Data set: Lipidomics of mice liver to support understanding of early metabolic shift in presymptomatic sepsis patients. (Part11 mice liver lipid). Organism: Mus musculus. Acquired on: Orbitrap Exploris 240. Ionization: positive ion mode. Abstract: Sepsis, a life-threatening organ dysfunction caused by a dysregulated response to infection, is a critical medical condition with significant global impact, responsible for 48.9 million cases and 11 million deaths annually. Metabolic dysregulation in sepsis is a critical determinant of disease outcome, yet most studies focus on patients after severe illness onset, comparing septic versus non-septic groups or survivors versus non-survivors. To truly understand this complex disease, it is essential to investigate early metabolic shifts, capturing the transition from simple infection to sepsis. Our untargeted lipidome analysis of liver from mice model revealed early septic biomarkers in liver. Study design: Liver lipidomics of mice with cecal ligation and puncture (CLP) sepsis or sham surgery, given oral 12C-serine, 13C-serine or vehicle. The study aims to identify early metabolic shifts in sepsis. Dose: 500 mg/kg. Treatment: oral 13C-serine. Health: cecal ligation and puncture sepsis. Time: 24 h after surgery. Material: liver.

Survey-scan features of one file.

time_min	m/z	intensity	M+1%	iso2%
19.42	875.985	1.2e5	-	-
19.48	277.910	1.8e5	-	-
19.77	778.915	1.4e5	-	-
19.78	839.625	1.5e5	-	-
19.78	782.579	1.2e5	-	-
19.93	817.609	1.8e5	-	-
19.96	777.574	1.8e5	-	-
20.11	897.666	1.4e5	-	-
20.13	243.942	2.5e5	-	-
20.24	722.582	2.1e5	-	-
20.53	818.594	1.4e5	-	-
20.61	753.063	1.6e5	-	-
20.62	372.244	1.6e5	-	-
20.64	294.939	2.2e5	-	-
20.68	774.564	1.4e5	52	-
20.69	228.105	8.7e5	-	-
20.69	447.904	1.3e5	-	-
20.71	245.100	2.2e5	-	-
20.77	660.489	1.3e5	-	-
20.84	721.579	4.2e5	-	-
20.95	345.898	1.6e5	-	-
20.97	216.923	4.9e5	-	-
20.97	218.920	1.7e5	-	-
20.98	420.885	3.0e5	-	-
20.98	488.873	2.3e5	-	-
20.99	304.300	3.4e5	22	-
20.99	217.105	2.3e5	-	-
20.99	624.847	2.0e5	-	-
20.99	352.898	1.9e5	-	-
20.99	692.835	1.7e5	-	-
20.99	569.434	1.6e5	24	-
20.99	332.331	1.5e5	28	-
20.99	760.822	1.3e5	-	-
21.00	556.860	2.1e5	-	-
21.00	340.932	1.7e5	-	-
21.02	430.914	9.6e5	5	-
21.02	272.944	5.0e5	15	14
21.02	295.957	3.7e5	-	-
21.02	408.919	3.2e5	19	16
21.02	612.881	2.4e5	-	-
21.02	476.907	2.3e5	-	-
21.02	346.009	1.6e5	-	-
21.03	362.926	6.3e5	-	-
21.03	498.901	6.1e5	7	-
21.03	566.889	6.1e5	-	-
21.03	634.876	4.8e5	-	-
21.03	702.864	4.0e5	12	-
21.03	395.411	3.8e5	26	-
21.03	770.851	3.1e5	16	-
21.03	242.925	2.9e5	-	-
21.03	838.839	2.3e5	-	-
21.03	544.894	2.3e5	-	-
21.03	304.895	2.1e5	-	-
21.03	906.827	1.9e5	-	-
21.03	378.900	1.6e5	-	-
21.03	440.870	1.5e5	-	-
21.03	582.863	1.4e5	-	-
21.03	497.480	1.3e5	62	-
21.03	650.850	1.3e5	-	-
21.03	514.875	1.2e5	-	-
21.04	492.884	2.9e5	-	-
21.04	680.869	2.1e5	19	-
21.04	446.888	2.0e5	-	-
21.04	748.857	1.6e5	31	-
21.04	974.814	1.5e5	-	-
21.04	832.821	1.4e5	33	-
21.05	288.922	7.6e5	5	-
21.05	424.897	3.5e5	-	-
21.05	560.871	2.5e5	-	-
21.05	628.858	2.3e5	21	-
21.05	696.846	2.0e5	24	-
21.05	764.833	1.8e5	-	-
21.05	220.935	1.6e5	-	-
21.05	368.883	1.5e5	-	-
21.06	300.895	2.2e5	-	-
21.06	356.909	1.7e5	-	-
21.06	436.871	1.4e5	-	-
21.06	504.859	1.4e5	-	-
21.08	232.908	1.4e5	-	-
21.16	362.866	1.4e5	-	-
21.18	294.878	1.4e5	-	-
21.20	758.570	1.3e5	36	-
21.43	513.843	2.2e5	-	-
